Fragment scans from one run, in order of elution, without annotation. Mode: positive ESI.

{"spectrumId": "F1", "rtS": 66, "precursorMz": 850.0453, "peaks": [[808.0016,100],[809.0000,21],[228.9097,12],[319.9325,10],[245.9397,10],[850.0545,9],[655.9672,8],[342.9231,8],[236.9644,7],[227.9261,6],[675.9803,6],[297.9340,6],[695.9893,5],[371.2630,5],[161.0350,5],[166.9645,5],[340.8812,5],[212.9195,4],[807.9076,4],[160.9651,4],[164.9576,4],[187.9437,4],[593.9667,4],[328.9742,4],[652.4494,4],[411.9448,4],[339.9408,4],[470.0110,4],[245.9052,4],[424.8343,4],[543.9533,4],[658.8541,4],[120.9204,3],[240.9466,3],[243.9419,3],[428.7607,3]]}

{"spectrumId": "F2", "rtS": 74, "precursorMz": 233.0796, "peaks": [[233.0811,100],[84.9594,28],[174.9924,26],[143.9992,24],[190.9699,24],[100.9918,22],[193.0087,22],[181.0390,20],[106.0364,15],[162.0082,15],[97.9894,13],[163.0321,13],[86.9649,11],[100.9706,11],[125.9870,11],[211.0263,11],[132.9406,11],[208.9182,11],[102.9722,10],[168.1460,10],[162.9738,10],[176.9829,10],[189.0065,10],[132.1009,10],[100.0733,9],[164.9780,9],[145.0110,8],[188.0521,8],[197.0062,8],[128.9777,8],[131.9737,8],[170.1156,8],[128.9920,7],[151.9549,6]]}

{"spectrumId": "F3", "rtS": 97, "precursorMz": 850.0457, "peaks": [[808.0020,100],[809.0082,23],[675.9984,11],[227.9261,10],[245.9405,7],[236.9669,7],[299.9354,7],[850.0546,6],[160.9823,6],[320.9188,6],[115.9974,5],[394.8212,5],[319.9357,5],[276.9727,5],[228.9086,5],[324.9208,5],[212.9136,4],[469.2263,4],[547.1269,4],[247.9355,4],[173.9946,4],[462.8606,4],[233.9937,4],[656.8749,4],[776.1362,4],[153.9887,3],[189.9448,3],[281.9400,3],[474.9424,3],[243.9423,3],[263.9472,3],[436.9456,3],[636.3010,3],[657.9673,3],[807.2854,3],[238.9553,3]]}

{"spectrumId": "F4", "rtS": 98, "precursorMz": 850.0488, "peaks": [[808.0031,100],[245.9380,13],[809.0020,13],[543.9648,10],[675.9840,9],[243.9458,8],[810.0135,8],[248.9171,7],[635.9705,6],[850.0610,5],[212.9172,5],[175.9906,5],[319.9366,5],[807.8713,5],[228.9113,4],[563.9955,4],[523.9595,4],[154.9980,4],[226.9158,4],[337.9492,4],[230.9240,3],[300.9285,3],[325.9310,3]]}

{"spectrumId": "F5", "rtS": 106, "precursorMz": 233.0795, "peaks": [[233.0806,100],[144.9583,23],[84.9600,18],[125.9869,16],[162.0073,12],[147.9877,9],[149.9431,9],[128.9845,7],[186.1277,7],[193.0079,6],[169.0516,6],[86.0604,6],[163.0533,6],[181.0332,6],[118.9804,5],[126.1267,5],[143.9856,5],[149.1016,5],[188.9529,5],[128.9423,5],[208.9693,5],[104.0788,4],[93.0588,4],[115.0778,4],[166.0433,4],[86.9517,4],[152.9388,4],[173.1157,4],[174.9910,4],[166.9843,4],[165.0044,4],[204.9467,4],[205.0244,4],[97.0294,3],[183.0924,3],[214.9139,3]]}

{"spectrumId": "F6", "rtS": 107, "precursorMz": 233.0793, "peaks": [[233.0808,100],[84.9598,35],[193.0031,16],[181.0393,11],[125.9837,9],[208.9760,9],[143.9982,7],[172.0998,6],[205.0012,5],[145.1039,5],[157.9877,5],[171.9965,4],[191.0245,4],[144.9599,4],[179.0268,4],[190.9774,4],[81.0642,4],[105.0353,4],[111.0434,4],[186.0061,4],[147.1257,4],[203.0763,4],[146.9976,4],[190.0061,4],[154.1850,4],[192.8745,4],[106.9880,4],[180.0175,4],[214.1403,4],[118.9998,3],[157.0526,3],[187.1069,3],[82.9437,3],[109.0671,3],[212.1787,3],[183.0205,3]]}

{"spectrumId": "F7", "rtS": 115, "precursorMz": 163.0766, "peaks": [[84.9592,100],[105.0320,57],[163.0783,56],[102.9686,21],[152.9538,19],[127.0777,17],[115.9673,16],[131.0001,16],[140.0251,13],[103.0122,13],[112.0318,13],[143.9574,12],[134.0417,12],[153.0262,11],[89.0166,11],[137.0334,10],[97.9920,10],[131.0269,10],[139.0529,10],[84.0797,10],[122.0574,10],[138.9898,9],[157.0200,9],[106.0420,9],[99.0586,9],[132.9700,9],[145.9556,9],[152.0421,9],[153.0124,8],[143.9979,6],[109.0272,6],[102.9892,5]]}

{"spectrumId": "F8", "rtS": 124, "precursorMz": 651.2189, "peaks": [[337.1112,100],[338.1116,29],[413.1429,17],[401.0941,13],[544.9498,12],[549.2888,10],[348.9344,9],[158.9252,9],[472.1877,9],[225.9312,9],[469.5280,9],[321.8617,8],[149.0090,8],[351.8871,7],[285.1161,6],[365.1332,6],[459.0216,6],[235.0908,6],[274.8760,6],[424.9442,6],[456.8520,5],[353.3910,5],[492.5283,5],[336.7383,3]]}

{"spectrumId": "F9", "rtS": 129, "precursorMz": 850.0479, "peaks": [[808.0066,100],[675.9805,16],[809.0043,14],[248.9159,12],[245.9362,11],[850.0520,10],[236.9594,6],[154.9957,6],[655.9988,6],[212.9140,5],[227.9250,5],[247.9272,4],[250.9156,4],[319.9329,4],[737.9766,4],[231.8974,4],[246.9214,4],[554.0090,3],[183.9549,3],[499.4950,3],[696.0007,3],[807.8657,3]]}

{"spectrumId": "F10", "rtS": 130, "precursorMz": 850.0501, "peaks": [[808.0056,100],[808.9948,15],[245.9396,13],[212.9110,10],[227.9301,10],[563.9656,9],[655.9709,8],[246.9214,7],[247.9283,7],[523.9563,7],[675.9680,7],[225.9290,6],[95.0117,6],[167.9427,6],[175.9872,5],[429.9615,5],[359.9277,5],[293.9797,5],[241.9457,5],[431.9566,5],[471.9563,4],[210.9195,4],[572.4277,4],[229.1646,4],[455.9465,4],[640.1180,4],[300.0377,4],[287.9985,3],[452.9432,3],[564.9777,3],[228.9046,3],[501.0036,3],[693.9866,3],[242.9285,3],[228.9316,3],[330.9839,3]]}

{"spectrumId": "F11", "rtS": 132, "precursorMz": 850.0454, "peaks": [[808.0015,100],[850.0444,13],[809.0108,12],[227.9297,10],[246.9212,7],[245.9373,6],[164.9591,6],[228.9043,6],[807.8990,6],[675.9821,5],[155.0024,5],[563.9705,4],[248.9199,4],[225.9356,4],[451.9509,3],[405.0147,3],[254.9708,3],[289.9448,3]]}

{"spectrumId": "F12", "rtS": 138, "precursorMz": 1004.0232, "peaks": [[943.9954,100],[944.9943,34],[80.9464,12],[946.0070,10],[752.8578,10],[922.0035,10],[462.8527,9],[697.9557,9],[420.9863,8],[383.0152,8],[89.1063,8],[414.9127,8],[528.9474,8],[625.2015,8],[797.9669,8],[461.8021,8],[622.8629,7],[84.0806,7],[443.8311,7],[534.0000,7],[563.9431,7],[629.0007,7],[858.7515,7],[189.0524,6],[676.9217,6],[842.2332,6],[920.5697,6],[727.7480,6],[822.4115,6],[528.4610,5],[865.9192,5],[180.0017,5],[742.4694,5],[354.8701,5],[699.8325,4],[778.8887,4]]}

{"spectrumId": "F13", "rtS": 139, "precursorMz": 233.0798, "peaks": [[233.0804,100],[84.9608,27],[125.9857,11],[144.0031,10],[174.9936,9],[211.0142,9],[162.0057,9],[193.0054,8],[201.0184,8],[116.9542,7],[145.0186,7],[151.9779,6],[157.9946,5],[97.9914,5],[188.9938,5],[128.9879,5],[146.9988,5],[160.1005,5],[159.9697,5],[105.0328,4],[130.9973,4],[133.0150,4],[137.0234,4],[152.9709,4],[170.0714,4],[216.1250,4],[86.9914,4],[146.9700,4],[171.9919,4],[215.1528,4],[101.9400,4],[198.2156,4],[205.0383,4],[215.0254,4],[144.9558,4],[167.9537,4]]}

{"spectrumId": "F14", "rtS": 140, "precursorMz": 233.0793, "peaks": [[233.0806,100],[84.9599,36],[162.9678,16],[125.9859,16],[208.9724,14],[163.0293,12],[105.0351,11],[143.9968,11],[181.0366,9],[183.0156,9],[162.0066,9],[181.0957,8],[209.0693,8],[149.0134,8],[100.9924,8],[128.9855,8],[200.0679,5],[120.9826,5],[163.0694,5],[180.9748,5],[188.1152,5],[204.9993,5],[118.9786,5],[211.0132,5],[199.0450,5],[193.0573,5],[214.1470,5],[167.0243,5],[205.0396,5],[109.1007,4],[192.9783,4],[193.1211,4],[142.0916,4],[102.9691,4],[113.0958,3],[182.9782,3]]}

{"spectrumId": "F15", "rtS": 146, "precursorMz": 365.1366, "peaks": [[365.1400,100],[292.0573,11],[203.0251,10],[293.0679,8],[128.0030,7],[145.8970,7],[215.0769,7],[233.0813,7],[363.2156,7],[262.0245,7],[188.0717,6],[248.1106,6],[93.0630,6],[234.1404,6],[258.0735,6],[102.0537,6],[164.1025,6],[220.9048,6],[229.0181,6],[287.0715,6],[108.0801,5],[294.0921,5],[295.1420,5],[199.1540,5],[235.1266,5],[256.0440,5],[261.1085,5],[176.9361,5],[220.0847,5],[243.1024,5],[112.0889,4],[234.0053,4],[254.0276,4],[311.0606,4],[299.0220,4],[193.9908,4]]}

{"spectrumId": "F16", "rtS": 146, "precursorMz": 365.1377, "peaks": [[365.1369,100],[349.1367,10],[245.0647,9],[154.0905,8],[188.0699,8],[280.0688,8],[123.0730,8],[277.0845,8],[156.9819,7],[221.1630,7],[232.0828,7],[234.0330,7],[196.0050,7],[89.0183,7],[237.1191,7],[348.1118,7],[230.1018,7],[302.9733,7],[274.1618,6],[287.2866,6],[292.0495,6],[133.0760,6],[156.0742,6],[168.9725,6],[235.8765,6],[333.1115,6],[350.1355,6],[84.0789,5],[146.0790,5],[299.9954,5],[208.1242,5],[233.0797,5],[221.0065,5],[260.0261,5],[131.0494,4],[155.0593,4]]}

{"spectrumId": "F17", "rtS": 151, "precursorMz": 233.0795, "peaks": [[214.1469,100],[125.9896,98],[138.0920,91],[84.9638,89],[82.0637,79],[144.0010,79],[211.0129,70],[132.0858,67],[111.0818,62],[186.0451,61],[123.0411,59],[142.9954,58],[211.9173,58],[218.0917,58],[148.0766,56],[149.0665,56],[163.0270,55],[204.1385,55],[131.0581,53],[133.0310,53],[196.1388,53],[209.0443,53],[157.9813,52],[134.9954,50],[192.9946,50],[105.0333,48],[130.0688,48],[207.9839,48],[76.9323,47],[102.0512,47],[97.0671,45],[171.0200,45],[121.0791,44],[157.1341,44],[215.0934,44],[175.0191,42]]}

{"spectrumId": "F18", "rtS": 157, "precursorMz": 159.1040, "peaks": [[141.0921,100],[97.0645,96],[84.0797,21],[79.0527,11],[99.0787,10],[142.0806,7],[81.0713,7],[142.0958,7],[123.0834,6],[128.9492,6],[95.0830,6],[98.0971,4],[115.1101,4],[98.0673,4],[140.0768,4],[81.0570,4],[159.1003,4],[118.0566,3],[84.0210,3]]}

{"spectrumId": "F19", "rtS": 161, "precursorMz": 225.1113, "peaks": [[225.1102,100],[179.1524,12],[128.0713,10],[207.1027,10],[161.0609,9],[84.0811,9],[105.0292,9],[139.1212,9],[127.1207,9],[81.0706,8],[109.1060,8],[156.0134,8],[104.0704,8],[209.0809,8],[91.0479,7],[79.0518,7],[110.0908,7],[95.0587,7],[152.1015,7],[166.0586,7],[191.1372,7],[86.0617,7],[198.1359,7],[82.0654,7],[150.0548,7],[166.1259,7],[173.0338,6],[179.0331,6],[103.0424,6],[108.0448,6],[137.0508,6],[151.1273,6],[183.1073,6],[176.1328,6],[209.9969,6],[208.1453,6]]}

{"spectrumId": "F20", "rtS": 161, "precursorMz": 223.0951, "peaks": [[223.0960,100],[163.0722,8],[122.0312,5],[140.0804,5],[92.0548,5],[207.1435,4],[193.1462,4],[86.0454,4],[205.1318,4],[136.1106,4],[204.1215,4],[161.1067,3],[176.1090,3],[181.1265,3],[179.1574,3],[81.0324,3],[192.1317,3],[108.9892,3],[111.0449,3],[130.0643,3],[162.0947,3],[176.0565,3],[197.1275,3],[86.0959,3],[104.0466,3],[123.0889,3],[137.0666,3],[165.1379,3],[209.0094,3],[81.0700,3],[138.0925,3],[169.1173,3],[178.0940,3],[189.1023,3],[127.0248,2],[129.9960,2]]}

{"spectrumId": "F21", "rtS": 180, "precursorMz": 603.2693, "peaks": [[415.1656,100],[245.0706,55],[227.0606,34],[263.0807,34],[416.1671,18],[209.0499,12],[171.0332,7],[189.0419,5],[433.1764,5],[228.0640,5],[153.0234,4],[417.1776,4],[264.0834,4]]}

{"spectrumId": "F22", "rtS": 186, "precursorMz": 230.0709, "peaks": [[105.0333,100],[150.0636,43],[149.0605,34],[230.0709,27],[179.0023,24],[106.0367,21],[197.0135,20],[160.9923,20],[215.0230,15],[207.0545,14],[225.0664,11],[163.0264,9],[77.0384,6],[181.0376,6],[147.9822,5],[151.0647,4],[145.0186,4],[208.0586,3],[212.1010,3]]}

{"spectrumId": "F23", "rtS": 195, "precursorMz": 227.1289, "peaks": [[227.1296,100],[163.1119,63],[135.1175,30],[181.1232,26],[149.0605,23],[209.1180,22],[145.1014,11],[93.0709,9],[95.0854,9],[164.1193,8],[79.0538,6],[121.1001,6],[99.0442,6],[107.0856,6],[91.0534,5],[105.0288,5],[139.0732,4],[146.1041,4],[210.1334,4],[107.0486,4],[83.0480,3],[127.0761,3],[81.0696,3],[121.0665,3],[109.0620,3],[95.0498,3],[182.1292,3],[80.0578,3],[95.0667,3],[96.0847,3],[208.1717,3],[79.0208,2],[199.1327,2],[208.1100,2],[141.0894,2],[173.0961,2]]}

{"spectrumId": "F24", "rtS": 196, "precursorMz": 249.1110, "peaks": [[249.1086,100],[154.1268,13],[222.1202,13],[147.1234,12],[154.0205,12],[121.1023,12],[208.7549,12],[167.0385,11],[205.0813,11],[188.9889,10],[196.7673,10],[132.0318,9],[189.1326,9],[196.0951,9],[215.1022,9],[217.1711,9],[157.1056,9],[128.0260,9],[108.0719,8],[113.0611,8],[131.0910,8],[206.1537,8],[151.0308,8],[157.0931,8],[191.0866,8],[124.0111,8],[125.9610,8],[151.1377,8],[216.1038,8],[109.0953,7],[149.0692,7],[155.0338,7],[198.0391,7],[161.0971,7],[202.0827,7],[79.0521,7]]}

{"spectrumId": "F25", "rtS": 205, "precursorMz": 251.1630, "peaks": [[251.1651,100],[224.1208,18],[233.1500,16],[86.0948,13],[155.1057,13],[179.1340,13],[93.0721,12],[153.0209,12],[107.0921,12],[167.1079,11],[112.0320,10],[190.1080,10],[217.0557,10],[122.0960,10],[104.0704,9],[137.0997,9],[159.0820,9],[200.0740,9],[229.0899,9],[218.9612,9],[148.0784,8],[145.1010,8],[149.0560,8],[195.1163,8],[125.0974,8],[217.0959,8],[108.9943,8],[109.0653,8],[238.0862,8],[162.9885,7],[233.1836,7],[242.1405,7],[247.1027,7],[147.0692,7],[162.1041,7],[164.9844,7]]}

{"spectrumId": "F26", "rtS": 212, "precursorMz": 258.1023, "peaks": [[105.0330,100],[163.0764,60],[197.0131,34],[164.0775,32],[258.1003,28],[106.0379,22],[215.0229,20],[179.0024,19],[184.0089,11],[160.9930,7],[166.0853,5],[180.0087,5],[177.0657,5],[97.0656,5],[207.0303,5],[186.0480,5],[153.0775,4],[149.0106,4],[193.0146,4],[197.1195,4],[217.1242,4],[87.0808,4],[169.1232,4],[191.0645,4],[118.9437,3],[123.0787,3],[140.1165,3],[171.1081,3],[173.0554,3],[120.9953,3],[126.9996,3],[147.1133,3],[182.9921,3],[199.1272,3],[241.1952,3],[109.0650,3]]}

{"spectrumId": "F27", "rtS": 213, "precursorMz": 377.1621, "peaks": [[258.1037,100],[179.0027,17],[160.9912,13],[197.0127,12],[215.0250,10],[105.0343,10],[197.0836,9],[295.0852,9],[259.1044,6],[206.0838,5],[277.0762,4],[313.0959,3]]}

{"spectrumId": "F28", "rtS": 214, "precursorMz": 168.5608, "peaks": [[105.0328,100],[166.0563,21],[157.0573,16],[135.0584,13],[84.9596,10],[97.9942,9],[117.0268,8],[150.1046,8],[125.9882,8],[141.1031,7],[155.0406,6],[133.0152,6],[167.0587,6],[78.0439,5],[107.0846,5],[90.9488,5],[116.9996,5],[147.0315,5],[109.0684,5],[151.0257,5],[118.9411,4],[109.1002,4],[145.0023,4],[165.0415,4],[128.9864,4],[131.0026,3]]}

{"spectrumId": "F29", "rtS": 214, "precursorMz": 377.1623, "peaks": [[258.1031,100],[197.0865,16],[178.9997,15],[160.9931,13],[197.0115,13],[313.0981,8],[149.0591,7],[215.0239,6],[105.0338,5],[357.2827,4],[189.0449,4],[219.0333,4],[249.1493,4],[276.1935,3],[206.0880,3],[295.0938,3],[159.0927,3],[81.0691,3],[336.2069,3],[180.0044,3],[99.0738,3],[147.9829,3],[356.2788,3]]}

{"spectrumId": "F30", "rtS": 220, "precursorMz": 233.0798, "peaks": [[233.0806,100],[217.1451,14],[145.0292,11],[151.0394,10],[105.0340,10],[181.0441,9],[137.0411,9],[190.0877,9],[205.1242,9],[145.0140,8],[194.1013,7],[111.0678,7],[213.0900,7],[81.0642,7],[123.0814,7],[152.0630,7],[97.0994,6],[191.1002,6],[131.0061,6],[181.1311,6],[77.0363,5],[189.1142,5],[199.1310,5],[109.0963,5],[175.0249,4]]}

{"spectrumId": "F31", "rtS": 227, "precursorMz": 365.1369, "peaks": [[365.1389,100],[346.2741,19],[363.2976,8],[243.0969,8],[95.0577,7],[347.2781,7],[112.0870,7],[271.1914,6],[163.0716,6],[134.1023,5],[239.1193,5],[225.0335,5],[179.0700,5],[177.1387,5],[228.1339,4],[175.1174,4],[292.1892,4],[150.1296,4],[81.0706,4],[141.0194,4],[246.0711,4],[336.1802,4],[257.0180,4],[363.2146,4],[162.9677,4],[97.0640,4],[136.1159,4],[181.1342,4],[193.0938,4],[241.1397,4],[332.1898,4],[105.0337,4],[166.1289,4],[268.1587,4],[286.2280,4],[198.0163,3]]}

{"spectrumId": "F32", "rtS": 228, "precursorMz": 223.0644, "peaks": [[191.0013,100],[210.0110,80],[209.0103,73],[183.0773,61],[141.9588,54],[207.0294,52],[84.9603,49],[201.0824,48],[181.1184,44],[102.9476,41],[192.0162,41],[166.1335,40],[133.0111,38],[163.0760,38],[177.9689,35],[98.9876,34],[122.0699,34],[153.0239,34],[208.0340,34],[133.0377,31],[161.9348,31],[119.0449,30],[137.0223,30],[178.9622,30],[149.0937,29],[152.9571,29],[211.0248,27],[206.9980,26],[105.0343,21],[207.9097,20]]}

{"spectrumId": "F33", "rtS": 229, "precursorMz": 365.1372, "peaks": [[365.1409,100],[346.2755,13],[110.0657,9],[269.0345,8],[328.1418,8],[168.1179,7],[310.6756,6],[235.0818,6],[219.1151,6],[81.0723,6],[195.0618,6],[237.0763,5],[163.0273,5],[327.1763,5],[171.0807,5],[281.1059,5],[310.1363,5],[105.0303,5],[119.0863,5],[165.0850,5],[168.0679,5],[215.0908,5],[235.0190,5],[207.1826,5],[225.1285,5],[363.1709,5],[109.0251,4],[266.1561,4],[95.0694,4],[275.1979,4],[313.1109,4],[107.0922,4],[222.1485,4],[251.2170,4],[345.2809,4],[95.0485,4]]}

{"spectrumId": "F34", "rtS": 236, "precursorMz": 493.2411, "peaks": [[493.2436,100],[249.1111,23],[491.3022,16],[164.0741,10],[429.2654,10],[133.1016,9],[177.1154,7],[220.1298,7],[245.1314,7],[164.1199,7],[145.0896,7],[338.1391,7],[119.0513,7],[295.1262,7],[319.1316,7],[191.1528,7],[79.0527,6],[396.2345,6],[219.1774,6],[294.1348,6],[212.0983,6],[394.2911,6],[156.0859,6],[358.2571,6],[428.1208,6],[477.3280,6],[146.0936,6],[261.0452,6],[301.1664,6],[355.2628,6],[406.2508,6],[156.1220,6],[202.1140,6],[347.1671,6],[116.0600,6],[144.0823,6]]}

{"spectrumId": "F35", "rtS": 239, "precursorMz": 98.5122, "peaks": [[82.0669,100],[96.0086,84],[87.0034,76]]}

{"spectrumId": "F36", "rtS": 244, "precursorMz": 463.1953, "peaks": [[463.1972,100],[461.2625,9],[461.2957,8],[161.0954,8],[442.3185,8],[207.1194,7],[147.1154,7],[137.0665,7],[443.2628,6],[104.0779,6],[132.9673,6],[191.0812,6],[131.0856,6],[255.1472,6],[131.0618,5],[268.1587,5],[93.0741,5],[309.1383,5],[85.0681,5],[239.0961,5],[241.1747,5],[135.1193,5],[242.1451,5],[249.0752,5],[154.0594,5],[255.0899,5],[290.1686,5],[331.2590,5],[123.0844,5],[153.0905,5],[158.9820,5],[461.3419,5],[260.1455,5],[287.1384,5],[187.1310,5],[197.0958,5]]}

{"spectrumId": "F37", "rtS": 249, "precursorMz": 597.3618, "peaks": [[597.3591,100],[595.3454,33],[594.3550,17],[269.1434,17],[594.3881,16],[541.3491,16],[573.2880,15],[457.2625,15],[351.2186,15],[379.2088,14],[190.0856,13],[217.1329,13],[349.1889,13],[466.2196,13],[85.0685,13],[459.2771,12],[143.0882,12],[195.0691,12],[371.2113,12],[139.0735,12],[579.3627,12],[205.1543,11],[353.2365,11],[260.1899,11],[337.2092,11],[347.1893,11],[417.2707,11],[157.0656,11],[213.1239,11],[534.3416,11],[405.0066,10],[449.2757,10],[561.3785,10],[159.1208,10],[574.2882,10],[339.1600,10]]}

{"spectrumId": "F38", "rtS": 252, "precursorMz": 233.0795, "peaks": [[233.0805,100],[191.1098,15],[187.0891,15],[160.0367,13],[191.1406,13],[110.9762,13],[141.0603,11],[159.1065,11],[121.0607,10],[177.0443,10],[224.0914,9],[123.0755,9],[203.2250,8],[196.9978,8],[171.1383,7],[132.8911,6],[198.0344,6],[231.2933,5],[220.0971,5]]}

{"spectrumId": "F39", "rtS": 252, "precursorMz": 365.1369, "peaks": [[365.1406,100],[135.0213,14],[289.6825,10],[111.0830,8],[184.1213,8],[135.0474,7],[97.1015,7],[152.0679,7],[243.0984,7],[179.0853,6],[95.0861,6],[111.0451,6],[189.0120,6],[153.0364,6],[181.0694,6],[247.1483,6],[149.0201,6],[206.9925,6],[265.1743,5],[194.0735,5],[240.9300,5],[115.0534,5],[273.0568,5],[189.1390,5],[283.1210,5],[283.1650,5],[196.1335,5],[209.1372,5],[256.0751,5],[146.1050,5],[338.2437,5],[249.0191,5],[284.0622,4],[286.1427,4],[312.1187,4],[177.0898,4]]}

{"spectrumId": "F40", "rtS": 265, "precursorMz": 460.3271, "peaks": [[460.3269,100],[298.2768,59],[426.3251,49],[162.0757,34],[444.3333,33],[81.0676,18],[408.3064,16],[91.0537,15],[166.0837,15],[228.1196,14],[378.3044,14],[227.1261,13],[442.3312,13],[146.0556,12],[133.0652,11],[157.8971,11],[165.1644,11],[269.1507,11],[407.2631,11],[458.3044,11],[189.1227,11],[239.1278,11],[299.3234,10],[364.2841,10],[282.2729,10],[443.1140,10],[84.0495,10],[151.1134,10],[321.2917,9],[112.0381,9],[276.2672,9],[280.1259,9],[347.0833,9],[387.1691,9],[355.1963,9],[153.1324,9]]}

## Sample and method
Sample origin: Homo sapiens
MS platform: maXis
Material: stool
Clinical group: vaginal birth
Extract: 90% EtOH
Treatment: antibiotic use within <1 week
Study: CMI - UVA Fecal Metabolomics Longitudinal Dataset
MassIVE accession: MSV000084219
